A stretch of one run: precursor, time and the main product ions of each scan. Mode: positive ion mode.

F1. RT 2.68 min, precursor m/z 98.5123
87.0046	8
96.0087	38
98.5114	100

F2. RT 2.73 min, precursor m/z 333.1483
86.0062	7
97.0668	10
135.0868	9
145.0637	10
149.0104	9
149.0637	36
151.0600	7
154.1173	8
161.0614	7
179.0485	7
185.1178	8
196.9932	10
212.1082	17
219.1583	13
219.8654	9
230.0928	7
230.1292	24
244.9465	8
270.9775	12
299.1523	10
315.1312	9
333.1466	100

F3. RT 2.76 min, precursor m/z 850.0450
157.0951	8
161.0783	8
169.0982	13
187.1127	8
221.1283	8
355.9888	9
359.9368	10
388.0446	8
421.2056	9
523.9526	9
532.3011	8
640.3333	8
655.9740	8
675.9919	12
753.0225	8
787.7520	8
808.0016	100
809.0094	23
846.4345	12
847.2886	8
847.7712	14
850.0455	54

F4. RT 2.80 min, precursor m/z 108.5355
87.0037	60
89.5074	10
90.9031	10
96.0121	11
98.2493	7
98.4033	5
98.5115	100
98.6576	12
106.5252	11

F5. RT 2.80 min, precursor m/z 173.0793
84.9610	8
104.0075	5
115.0394	6
131.9310	6
132.0018	23
137.1344	5
148.9815	6
149.9400	8
149.9890	8
150.0138	80
154.0757	5
154.9573	7
160.0414	6
162.9732	6
167.9507	7
173.0800	100

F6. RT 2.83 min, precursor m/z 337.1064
122.9855	7
161.0190	9
169.0149	10
172.9228	5
206.9758	6
216.9338	9
231.0477	6
240.0714	7
253.0331	7
264.0774	6
264.1402	6
282.0337	6
282.9465	5
294.9555	7
296.0362	11
299.0072	9
311.0837	9
312.0718	9
315.0186	14
331.2165	19
335.3134	6
337.1041	100

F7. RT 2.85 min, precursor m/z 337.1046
100.9916	10
112.1153	6
128.9620	6
137.0470	9
177.0109	10
179.0694	7
182.0629	8
195.0191	6
199.0685	7
199.9750	10
202.9535	9
243.0956	8
264.0078	10
264.1361	8
279.7951	8
291.1714	6
319.1632	9
319.1859	7
331.2286	12
335.0252	10
335.2234	8
337.1029	100

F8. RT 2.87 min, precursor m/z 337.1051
168.0314	6
176.9407	12
199.0703	6
207.0188	9
207.9811	8
209.0778	8
233.0634	8
235.1562	8
244.8869	7
246.8919	7
249.0815	9
258.0176	8
279.0494	7
285.0893	5
308.2442	8
312.1935	4
319.2951	4
332.9736	5
335.0668	8
335.0969	9
335.1459	11
337.1057	100

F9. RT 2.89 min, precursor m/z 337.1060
99.0458	8
112.9164	6
129.0532	6
148.9502	8
173.0130	6
186.9886	6
201.9741	8
209.8932	6
242.0061	8
246.9877	6
247.0493	6
250.0100	9
250.1619	6
252.1061	7
252.9490	5
263.0095	5
267.2017	6
298.0499	6
299.0741	9
307.1100	5
335.0806	11
337.1064	100

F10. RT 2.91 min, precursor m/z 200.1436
114.9708	9
125.0027	4
126.9598	4
143.0691	11
157.0873	5
167.1092	6
170.0988	7
171.0848	5
171.1016	11
172.9556	5
173.0012	7
176.9704	4
177.9519	4
178.1108	5
182.9321	4
200.1455	100

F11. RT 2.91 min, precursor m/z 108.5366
87.0000	26
96.0097	44
97.5147	42
98.5128	100
100.0191	10
101.6232	5

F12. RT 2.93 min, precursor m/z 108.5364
85.9898	100
87.0018	50
95.0092	89
96.0094	89

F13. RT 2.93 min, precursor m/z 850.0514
136.0765	9
143.1222	11
221.1029	8
313.6718	7
320.0001	8
431.9387	9
441.0031	7
543.9995	10
551.5134	7
556.2399	10
620.0858	8
636.9797	6
644.3314	8
675.9637	7
693.9765	9
752.8755	8
773.2819	6
806.1517	10
808.0010	100
809.0041	17
814.5406	7
850.0536	28

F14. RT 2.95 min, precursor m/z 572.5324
88.0395	15
112.9954	26
135.0014	17
149.0103	27
157.9921	22
168.9832	17
233.1299	17
278.9484	17
289.0156	14
314.0277	15
316.0774	19
322.1598	15
359.1856	20
405.9301	26
406.7005	15
488.2699	15
502.1618	15
526.4511	21
526.5043	100
535.5126	22
547.6513	18
569.3120	15

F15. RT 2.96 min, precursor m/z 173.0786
84.9610	15
112.0324	8
131.9314	13
142.0365	7
149.0659	6
149.9396	22
150.0144	57
167.9468	6
169.9337	4
173.0778	100

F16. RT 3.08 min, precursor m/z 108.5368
86.0043	39
87.0007	38
96.0081	100
98.9497	32

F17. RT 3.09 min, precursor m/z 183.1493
98.8863	7
113.9643	6
115.9770	4
123.0531	7
127.9803	6
131.9717	6
134.9270	6
141.9584	14
156.1413	100
157.1417	15
159.9194	12
159.9673	61
161.9673	8
176.9769	6
177.9787	18
179.0031	5
181.0268	7
183.1515	80

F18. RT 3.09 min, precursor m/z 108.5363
86.0072	7
86.7192	13
87.0047	10
97.5133	7
98.5120	100
106.5177	10

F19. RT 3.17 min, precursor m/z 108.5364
86.0059	48
90.9014	21
96.0124	100
98.0122	34
101.0280	32

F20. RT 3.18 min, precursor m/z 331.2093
124.0598	5
149.0594	31
151.0774	6
159.0616	6
203.9523	6
209.9666	8
213.1289	7
221.1616	7
225.1061	8
230.9959	5
233.0145	7
239.0574	5
242.9714	5
259.9720	8
273.1257	6
284.9720	8
293.0636	6
302.0148	8
311.2053	5
327.9866	9
329.1895	24
331.2100	100

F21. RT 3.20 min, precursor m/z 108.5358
87.0048	11
96.0084	13
98.4939	13
98.5119	100

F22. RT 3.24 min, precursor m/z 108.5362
87.0039	19
95.0122	21
96.0096	100
99.9494	15
105.0125	44

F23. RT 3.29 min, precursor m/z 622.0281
155.0748	3
156.0165	3
156.0747	5
226.1527	2
244.1388	2
245.1025	3
245.9349	3
266.9301	3
269.9382	2
289.9431	2
311.0808	21
312.0819	3
329.9543	3
349.9612	2
373.9542	2
393.9709	2
478.0023	3
478.9885	2
540.0116	5
540.1396	2
541.0048	2
622.0308	100

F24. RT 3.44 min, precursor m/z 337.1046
125.0659	7
137.0961	7
164.9837	6
195.0166	5
198.8939	4
199.0960	5
205.0455	6
208.9935	5
229.9720	7
249.0166	6
255.0940	5
258.9644	7
265.1530	6
269.0001	10
290.0988	5
295.9985	4
311.1072	5
315.3658	8
319.2732	4
331.2150	10
335.1723	10
337.1072	100

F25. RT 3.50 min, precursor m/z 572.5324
149.0133	22
228.1039	12
271.0390	11
302.9857	11
303.9465	14
317.8162	13
346.9162	11
389.9724	11
472.9761	14
478.9079	11
498.1061	13
526.5078	100
527.0126	23
535.3071	14
535.5064	19
536.0228	13
537.9976	11
543.5181	13
547.0211	20
561.5693	12
565.9687	29
566.9789	12

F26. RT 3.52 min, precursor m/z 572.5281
102.0490	15
112.0316	14
155.0809	14
167.0209	13
231.1006	14
236.1328	16
270.0001	13
282.9443	14
306.1104	13
320.8627	13
336.9347	16
394.9363	13
451.5075	13
466.4551	23
501.7350	18
507.7156	14
526.4401	16
526.5049	100
527.0081	40
527.5071	16
560.5468	14
569.4354	17

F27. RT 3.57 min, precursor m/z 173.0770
84.9346	7
101.0235	10
127.0517	7
127.0724	7
130.0287	8
131.9351	20
131.9759	8
144.0045	9
146.0686	10
150.0131	100
150.0584	8
151.9404	7
152.9155	6
157.0124	11
170.0294	12
171.0750	4
173.0793	43

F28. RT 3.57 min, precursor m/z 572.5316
105.1114	10
149.0089	13
167.0192	21
175.9913	16
184.0620	17
247.1016	12
259.0872	10
304.9503	13
332.9082	9
345.0177	10
408.1094	9
423.9843	10
447.1310	9
463.5192	9
526.5129	100
527.0103	18
535.3348	11
551.4468	11
552.3327	10
555.7239	13
565.9566	9
570.3437	25

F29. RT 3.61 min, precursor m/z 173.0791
84.9574	9
115.0389	9
122.0183	11
126.0406	11
130.9657	25
132.0075	23
146.0168	5
149.9455	22
150.0152	100
163.0457	10
168.0300	12
168.9915	10
173.0771	84

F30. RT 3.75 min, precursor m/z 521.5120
121.0838	21
190.0578	30
209.0095	22
217.0511	25
252.9417	25
294.2027	25
324.9226	27
336.1227	45
339.9502	26
358.9456	29
359.9752	33
368.9007	24
395.4853	26
400.9866	23
426.3424	39
445.3467	22
461.3280	23
473.9465	34
498.4974	75
507.5038	70
508.0057	42
519.4152	100

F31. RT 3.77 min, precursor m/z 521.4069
136.9866	7
152.8901	7
176.9502	12
211.1328	7
246.9103	7
264.9554	9
276.2627	10
293.0583	8
328.9911	8
339.9787	8
358.9105	8
404.4827	7
405.0107	7
427.0968	7
453.1541	7
453.3122	11
453.9397	11
498.4811	14
499.2352	14
507.4697	9
519.4170	15
521.4038	100

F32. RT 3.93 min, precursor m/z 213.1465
84.9602	16
125.9771	6
131.9266	5
143.9981	6
149.9424	9
162.0072	7
172.9499	8
185.0231	18
189.0807	8
195.0429	4
195.1185	6
195.1505	10
197.0101	8
197.7645	8
204.0468	8
213.1492	100

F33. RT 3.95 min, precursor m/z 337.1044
118.9805	5
143.9986	5
159.9911	6
162.0218	11
165.0683	6
168.9685	6
172.0988	5
173.0945	5
176.9494	5
185.1384	5
191.9603	5
215.0208	6
221.0680	6
223.9711	6
239.2077	8
264.9982	6
292.3301	7
296.9727	6
312.0441	9
314.8597	7
335.1469	5
337.1089	100

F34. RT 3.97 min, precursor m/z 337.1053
81.0698	10
102.0529	7
103.0723	8
137.1321	8
199.2313	9
217.9332	10
222.9492	8
235.0835	12
241.0076	9
242.8699	9
266.1468	6
274.0220	9
277.0649	8
283.9596	7
289.0944	8
291.1704	8
303.0009	14
306.0313	9
317.1974	6
317.6642	8
335.0882	7
337.1065	100

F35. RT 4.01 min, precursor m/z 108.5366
87.0044	30
90.0524	16
96.0075	100

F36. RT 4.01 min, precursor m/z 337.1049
105.0736	6
119.0706	7
149.0118	7
169.0204	8
172.1125	6
182.9525	7
183.0869	8
189.1645	9
200.1389	5
211.0195	11
226.9993	13
228.9327	7
237.9570	7
244.9475	5
255.1003	6
259.2073	8
275.1700	6
278.0310	5
291.1280	7
313.2115	5
314.9544	6
337.1063	100

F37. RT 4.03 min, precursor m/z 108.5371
77.9978	12
96.0082	27
97.5163	11
98.5121	100
100.3002	5
106.5005	13
106.5259	14

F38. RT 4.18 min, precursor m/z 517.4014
109.0791	4
205.1937	5
311.0462	5
316.9673	6
340.9847	7
368.2075	4
394.3136	7
407.0006	4
412.2922	7
412.3251	6
413.3379	4
416.4539	6
425.1042	4
448.3001	5
448.3432	20
449.3441	5
450.1954	4
451.4917	5
498.5012	8
507.4954	6
515.3896	6
517.4009	100

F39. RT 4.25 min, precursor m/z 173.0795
83.0208	9
88.0127	13
104.0155	12
122.0245	11
130.0398	10
131.0688	5
131.9376	5
132.0074	16
148.0489	10
149.9408	11
150.0112	100
151.9425	8
156.1080	10
162.0113	8
167.9458	11
173.0760	50

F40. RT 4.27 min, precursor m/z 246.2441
121.0281	11
125.0547	8
125.1319	6
128.9861	7
133.9271	4
167.0191	4
169.0189	7
173.9877	7
184.9552	9
185.0754	4
188.9120	6
201.0168	7
211.1562	10
212.1517	6
223.1131	6
226.1148	9
228.2452	4
231.1851	7
236.9559	6
239.0513	9
246.2456	100

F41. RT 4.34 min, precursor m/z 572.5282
134.9723	11
149.0058	12
179.0508	13
196.0260	13
276.9431	13
278.1940	17
338.9661	13
355.1664	12
383.9022	20
395.4567	13
490.9601	13
492.3683	16
492.9584	16
499.9068	24
526.5087	100
527.0150	35
536.5117	12
537.4633	15
553.0182	15
558.3091	15
569.3635	22
570.4390	18

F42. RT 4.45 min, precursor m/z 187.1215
84.9555	6
97.0617	5
109.1035	8
114.9719	7
125.0838	6
127.0095	9
128.9450	6
130.1592	7
143.9646	7
145.1123	8
145.9259	6
145.9536	7
147.0497	6
156.0705	10
162.9910	5
163.1183	21
163.9447	10
165.0727	10
174.0793	9
178.9856	11
183.0145	11
187.1224	100

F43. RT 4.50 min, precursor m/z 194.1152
81.0687	6
95.0851	8
112.0271	9
113.0586	6
135.0461	14
136.1162	6
144.0592	7
149.1334	8
149.9885	5
150.1382	7
157.0751	20
159.1151	5
161.0563	6
165.0155	13
167.0123	8
175.9962	4
184.9876	6
194.1172	100

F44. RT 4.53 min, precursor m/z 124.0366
80.0491	100
84.9589	84
105.0328	46
113.9642	42
124.0329	39

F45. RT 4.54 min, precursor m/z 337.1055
87.0439	20
129.0535	13
133.0986	10
149.0124	13
151.1023	10
163.1127	13
167.0195	15
189.1675	12
211.0377	12
218.1453	12
226.0222	12
266.9908	15
270.0435	11
272.0433	10
300.0260	13
301.2123	12
307.0582	11
310.9557	11
319.2240	13
331.2240	19
335.2251	20
337.1060	100

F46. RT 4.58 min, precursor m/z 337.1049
109.1059	9
168.0243	6
177.0061	5
180.0889	6
186.1391	5
216.0226	8
239.2345	7
241.0594	5
243.0833	5
259.1239	10
263.0038	8
279.2089	7
280.9972	5
295.2260	6
300.9941	5
301.1221	5
301.2176	7
303.1833	13
313.1986	7
317.2032	7
335.2167	6
337.1045	100

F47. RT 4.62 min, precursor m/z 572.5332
166.0259	10
192.8847	11
195.9943	12
247.0184	12
249.9269	10
315.0679	10
403.9703	13
404.9531	10
436.2572	10
440.9869	10
468.7527	14
477.4278	10
478.4868	12
514.4484	10
523.5106	10
526.5029	100
526.5591	10
527.0139	25
535.5080	19
538.5045	18
544.0047	12
547.0151	10

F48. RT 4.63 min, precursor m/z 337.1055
89.0602	11
131.0004	11
136.1218	8
137.0206	9
145.0837	14
151.0891	9
169.0170	9
182.9551	9
195.1136	10
207.1125	11
209.0610	11
213.1213	10
233.1621	11
247.0727	9
253.0793	9
253.1843	15
253.9221	9
287.1879	14
317.2095	21
319.2881	11
335.2277	15
337.1046	100

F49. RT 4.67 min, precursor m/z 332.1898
124.0864	34
128.0603	29
130.0750	24
149.0602	24
151.0582	100
152.0593	28
184.1142	23
194.9527	23
230.1202	23
231.0027	37
248.9987	23
257.0153	28
258.1096	24
276.0237	27
289.9544	23
295.2382	21
300.9926	30
313.2076	22
314.2263	26
317.2208	28
326.9802	24
330.2199	46

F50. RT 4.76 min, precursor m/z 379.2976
95.0820	13
99.0437	13
147.1151	11
151.0786	15
176.0831	16
184.9458	11
189.0956	26
192.1078	11
255.1659	17
263.0051	15
268.9406	12
273.1858	22
313.9634	15
317.0020	14
329.0245	14
329.9563	13
337.1158	14
344.2535	23
359.2617	26
360.2548	14
361.2832	36
379.2991	100

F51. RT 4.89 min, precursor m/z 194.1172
111.9585	8
116.9932	7
131.0030	12
135.0045	5
135.0437	20
151.0169	9
153.9937	15
166.0198	11
170.9395	14
181.0801	6
185.0399	7
190.9964	7
194.1204	100

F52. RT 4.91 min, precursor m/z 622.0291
125.9911	2
129.0712	3
207.9215	3
245.9430	3
246.9133	3
270.9793	2
273.9049	2
295.2037	3
311.9458	3
329.9614	2
351.9582	3
367.9716	3
371.8654	3
413.9726	2
442.0674	3
457.9905	2
477.9984	3
540.0082	10
546.0948	2
546.9235	2
579.0364	2
622.0278	100

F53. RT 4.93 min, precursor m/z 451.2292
205.0125	6
257.1486	8
271.2224	6
272.2065	8
280.2379	7
280.7605	10
292.8379	8
323.2281	13
345.1035	6
347.2119	7
356.9944	8
358.9404	8
359.2637	9
371.9913	10
387.1841	6
395.1775	8
399.9883	8
417.8323	9
419.1295	7
429.8450	6
443.0930	7
451.2278	100

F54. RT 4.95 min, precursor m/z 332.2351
95.0862	22
107.0928	8
130.9942	8
147.1199	7
149.0585	22
152.0959	8
166.9994	8
172.9554	9
185.0560	6
208.9546	6
214.9137	8
221.0439	11
255.0270	10
258.0252	13
273.9872	10
277.2142	25
278.2602	11
285.0210	9
286.9251	6
288.1277	11
301.0142	10
332.2363	100

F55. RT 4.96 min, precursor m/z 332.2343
81.0568	6
81.0709	9
97.9328	7
133.1017	7
192.9781	8
193.1223	7
195.1302	6
203.1486	6
221.0192	7
225.0403	6
237.9229	9
243.2222	6
257.0075	8
277.2169	12
293.0303	6
296.2653	13
297.9766	6
298.0009	7
313.9755	6
330.2184	8
330.3060	6
332.2362	100

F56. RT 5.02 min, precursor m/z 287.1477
113.0091	10
113.0608	100
114.0635	6
125.9970	10
126.0472	4
137.0232	9
159.0224	7
170.0897	5
177.0073	6
178.9471	8
203.9828	9
206.9689	6
260.0186	9
260.9707	9
263.0060	6
269.1449	6
280.9386	4
285.2491	7

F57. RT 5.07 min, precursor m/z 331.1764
109.1048	4
113.0592	100
114.0650	4
135.0046	4
137.1276	4
145.0583	5
147.1134	4
148.0865	6
157.1264	3
159.1163	4
177.1655	4
187.1522	4
189.1409	5
193.0397	5
201.0760	4
253.0587	4
255.9987	4
257.0067	5
275.1202	5
278.0967	4
287.9839	4
329.1571	5

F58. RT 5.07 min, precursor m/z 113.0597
93.0201	17
99.0220	22
100.9421	11
113.0598	100

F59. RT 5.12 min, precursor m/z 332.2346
93.0591	4
95.0885	4
96.0864	4
109.1024	4
113.0620	5
135.1117	5
137.0963	5
145.1036	4
151.0734	5
176.1204	4
202.1011	5
202.1391	4
203.0990	5
245.9776	4
261.2197	7
271.1068	4
273.1009	4
275.0138	6
289.1378	5
296.2658	4
302.8444	4
332.2362	100

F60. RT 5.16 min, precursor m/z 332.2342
81.0680	14
109.1013	11
117.0710	12
147.1159	25
149.0596	49
150.0276	11
166.0188	13
170.9482	12
177.1640	25
179.1428	11
233.0429	18
259.0156	13
263.1550	15
268.1060	11
269.9992	19
270.0806	15
277.0299	14
279.2380	14
296.0388	12
308.9356	12
323.7710	12
332.2350	100

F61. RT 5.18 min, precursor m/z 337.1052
98.9763	11
137.0975	12
149.0135	11
163.0256	10
167.0141	12
173.0895	10
173.9434	13
176.9623	12
222.9579	11
249.0245	12
260.9400	11
268.0151	16
280.0906	10
285.9707	14
289.0105	11
289.2090	11
290.8654	11
314.2027	12
319.2736	11
330.9078	11
335.2557	10
337.1084	100

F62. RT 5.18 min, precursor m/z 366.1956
95.0879	12
116.9956	15
147.1166	15
152.0596	14
157.1039	12
188.0902	13
194.9947	11
203.1408	11
206.9727	20
226.0589	12
251.0318	23
252.8833	16
277.0008	12
277.2115	100
301.9339	15
308.2601	11
313.2061	13
319.9316	13
344.1523	15
348.1884	17
349.1377	11
366.1925	35

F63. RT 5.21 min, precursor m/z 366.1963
79.0005	12
83.0802	12
127.0778	11
133.9654	15
149.1355	30
156.8794	19
171.1152	12
201.0537	13
212.0793	18
217.1550	12
236.9184	11
236.9659	11
263.0121	12
277.2191	100
306.0800	11
323.1693	13
328.2047	14
332.1573	14
347.2305	11
364.1850	11
364.2051	12
366.2007	14

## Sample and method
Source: Mus musculus
MS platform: maXis
Material: small intestine
Treatment: Streptococcus with saline
Study: CalTech murine model autism study
